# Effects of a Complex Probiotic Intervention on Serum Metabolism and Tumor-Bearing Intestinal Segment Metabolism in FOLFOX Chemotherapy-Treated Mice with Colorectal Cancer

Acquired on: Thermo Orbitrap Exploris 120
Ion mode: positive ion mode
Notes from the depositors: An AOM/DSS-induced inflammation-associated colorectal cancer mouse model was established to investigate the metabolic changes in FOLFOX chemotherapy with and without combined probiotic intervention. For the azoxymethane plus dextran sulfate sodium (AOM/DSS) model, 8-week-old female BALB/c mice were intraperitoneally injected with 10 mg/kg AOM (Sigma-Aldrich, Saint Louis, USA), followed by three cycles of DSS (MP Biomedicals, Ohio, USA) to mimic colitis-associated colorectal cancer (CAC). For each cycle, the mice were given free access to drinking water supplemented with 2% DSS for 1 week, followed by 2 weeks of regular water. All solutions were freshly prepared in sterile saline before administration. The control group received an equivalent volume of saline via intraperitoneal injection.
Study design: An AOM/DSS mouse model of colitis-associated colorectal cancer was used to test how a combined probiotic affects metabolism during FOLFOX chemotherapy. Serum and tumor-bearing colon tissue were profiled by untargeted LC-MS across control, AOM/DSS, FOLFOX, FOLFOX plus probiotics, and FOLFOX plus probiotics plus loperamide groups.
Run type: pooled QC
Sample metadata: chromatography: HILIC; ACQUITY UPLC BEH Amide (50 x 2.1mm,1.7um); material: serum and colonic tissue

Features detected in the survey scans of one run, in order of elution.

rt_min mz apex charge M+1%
0.48 299.149 3.0e6 - -
0.48 812.672 2.6e6 - -
0.48 337.105 2.1e6 - -
0.48 344.207 2.0e6 - -
0.48 785.653 1.7e6 1 59
0.48 165.076 1.5e6 - -
0.48 398.290 1.4e6 - -
0.48 729.592 1.3e6 - -
0.48 306.264 1.3e6 - -
0.48 337.235 1.2e6 - -
0.48 279.232 1.1e6 - -
0.48 280.263 1.0e6 - -
0.48 799.669 1.0e6 - -
0.48 298.274 1.0e6 - -
0.48 305.157 8.8e5 - -
0.48 135.080 8.7e5 - -
0.48 316.175 7.0e5 - -
0.48 375.214 5.7e5 - -
0.48 370.259 5.5e5 - -
0.48 835.664 4.3e5 1 60
0.48 451.165 4.2e5 - -
0.48 391.188 3.5e5 - -
0.48 90.521 2.1e5 - -
0.49 494.405 2.3e6 - -
0.49 335.221 8.8e5 - -
0.49 733.617 8.8e5 - -
0.49 245.059 8.2e5 - -
0.49 365.157 4.5e5 - -
0.49 470.384 3.5e5 - -
0.49 755.609 2.4e5 - -
0.49 611.185 2.2e5 - -
0.49 575.467 2.2e5 - -
0.49 540.447 2.2e5 - -
0.49 90.186 1.9e5 - -
0.49 396.275 1.9e5 - -
0.50 327.201 2.7e6 1 16
0.50 89.619 1.3e6 - -
0.50 718.581 1.1e6 - -
0.50 365.232 1.0e6 - -
0.50 790.537 8.1e5 - -
0.50 130.086 7.3e5 - -
0.50 140.002 6.2e5 - -
0.50 185.128 5.8e5 - -
0.50 349.183 4.2e5 - -
0.50 372.259 3.5e5 - -
0.50 864.588 3.3e5 - -
0.50 577.482 3.2e5 - -
0.50 227.175 3.2e5 - -
0.50 104.071 2.3e5 - -
0.50 482.124 2.1e5 - -
0.51 344.189 1.9e6 - -
0.51 716.566 1.4e6 - -
0.51 538.431 1.0e6 - -
0.51 371.228 1.0e6 - -
0.51 251.128 6.6e5 - -
0.51 188.967 6.3e5 - -
0.51 110.071 6.0e5 - -
0.51 81.045 5.7e5 - -
0.51 409.183 3.6e5 - -
0.51 135.044 3.0e5 - -
0.51 775.609 3.0e5 - -
0.51 163.123 2.4e5 - -
0.51 113.071 2.0e5 - -
0.52 902.699 1.4e6 - -
0.52 84.397 1.1e6 - -
0.52 92.844 9.0e5 - -
0.52 177.066 5.8e5 - -
0.52 122.071 4.7e5 - -
0.52 826.567 3.7e5 - -
0.53 876.683 3.2e6 1 52
0.53 852.683 3.0e6 1 45
0.53 844.622 2.6e6 - -
0.53 878.698 2.4e6 - -
0.53 153.066 1.8e6 - -
0.53 840.588 8.5e5 - -
0.53 842.606 7.2e5 - -
0.53 880.715 5.7e5 - -
0.54 864.644 3.0e6 - -
0.54 92.957 2.9e6 - -
0.54 870.540 2.4e6 1 41
0.54 87.063 2.2e6 - -
0.54 85.175 2.0e6 - -
0.54 866.661 1.6e6 - -
0.54 88.290 1.5e6 - -
0.54 90.957 1.4e6 - -
0.54 88.066 7.6e5 - -
0.54 870.693 6.1e5 - -
0.55 520.333 2.6e6 - -
0.55 764.559 1.5e6 - -
0.55 92.397 8.5e5 - -
0.56 88.510 1.3e6 - -
0.56 738.542 1.1e6 - -
0.56 201.645 1.1e6 - -
0.56 842.664 9.4e5 - -
0.58 90.291 2.9e6 - -
0.58 783.647 2.7e6 - -
0.58 90.403 1.7e6 - -
0.58 774.634 9.4e5 - -
0.58 88.958 7.6e5 - -
0.59 87.625 3.2e6 - -
0.59 87.736 1.8e6 - -
0.59 776.603 1.8e6 - -
0.59 302.305 1.2e6 - -
0.59 740.558 9.8e5 - -
0.60 787.527 2.9e6 - -
0.60 85.843 2.1e6 - -
0.60 754.537 1.3e6 - -
0.60 85.955 1.0e6 - -
0.61 84.733 3.0e6 - -
0.61 760.464 2.6e6 - -
0.61 84.062 2.4e6 - -
0.61 726.538 2.4e6 - -
0.61 86.728 1.7e6 - -
0.61 718.574 1.6e6 1 68
0.61 189.645 1.6e6 - -
0.61 784.078 1.4e6 - -
0.61 758.022 1.4e6 - -
0.61 84.173 1.4e6 - -
0.61 189.767 1.2e6 - -
0.61 755.542 1.0e6 - -
0.61 88.503 1.0e6 - -
0.61 716.556 1.0e6 - -
0.61 193.098 9.4e5 - -
0.61 190.019 6.6e5 - -
0.61 82.957 4.7e5 - -
0.62 81.731 3.0e6 - -
0.62 730.575 2.5e6 1 36
0.62 728.561 2.5e6 - -
0.62 700.526 1.9e6 - -
0.62 760.700 1.9e6 - -
0.62 770.061 1.8e6 1 57
0.62 740.519 1.8e6 - -
0.62 766.535 1.6e6 1 42
0.62 702.541 1.4e6 - -
0.62 564.359 1.3e6 - -
0.62 81.395 7.7e5 - -
0.62 777.609 6.9e5 - -
0.62 190.147 6.7e5 - -
0.62 735.538 6.7e5 - -
0.62 81.842 5.6e5 - -
0.62 199.001 4.3e5 - -
0.63 706.536 3.1e6 1 44
0.63 720.553 2.3e6 1 38
0.63 74.060 1.9e6 - -
0.63 742.536 1.3e6 1 61
0.64 750.602 1.8e6 1 41
0.64 1149.351 9.9e5 - -
0.64 800.576 5.6e5 - -
0.64 168.065 3.5e5 - -
0.65 716.524 2.2e6 1 47
0.65 718.537 1.6e6 - -
0.65 398.761 1.1e6 2 54
0.65 774.563 7.6e5 1 77
0.65 652.408 5.1e5 - -
0.65 429.373 4.3e5 - -
0.65 1162.350 3.7e5 - -
0.65 827.596 3.5e5 - -
0.65 88.615 2.8e5 - -
0.66 266.186 1.7e6 - -
0.66 705.585 9.8e5 - -
0.66 100.029 5.5e5 - -
0.66 573.555 5.4e5 - -
0.66 358.228 5.4e5 - -
0.66 529.528 5.0e5 - -
0.66 701.561 4.3e5 - -
0.66 270.316 4.1e5 - -
0.66 109.532 3.7e5 - -
0.66 503.315 3.7e5 - -
0.66 975.658 3.5e5 - -
0.66 78.175 3.3e5 - -
0.66 333.206 3.0e5 - -
0.66 1161.342 2.9e5 - -
0.66 801.547 2.4e5 - -
0.66 157.076 2.2e5 - -
0.66 159.008 2.2e5 - -
0.66 111.537 2.1e5 - -
0.67 86.060 2.9e6 - -
0.67 150.058 2.2e6 1 12
0.67 836.547 1.7e6 1 50
0.67 772.529 1.2e6 1 43
0.67 838.559 9.4e5 - -
0.67 309.109 7.8e5 - -
0.67 731.611 6.9e5 - -
0.67 864.573 5.8e5 1 53
0.67 848.557 5.1e5 1 53
0.67 258.279 4.9e5 - -
0.67 170.079 4.5e5 - -
0.67 1008.629 3.9e5 - -
0.67 112.059 3.7e5 - -
0.67 172.040 3.6e5 - -
0.67 823.603 3.4e5 - -
0.67 524.371 3.3e5 - -
0.67 241.093 3.3e5 - -
0.67 872.558 3.2e5 - -
0.67 862.559 3.0e5 - -
0.67 831.568 2.9e5 - -
0.67 795.072 2.8e5 - -
0.67 331.190 2.5e5 - -
0.67 236.164 1.9e5 - -
0.67 111.046 1.9e5 - -
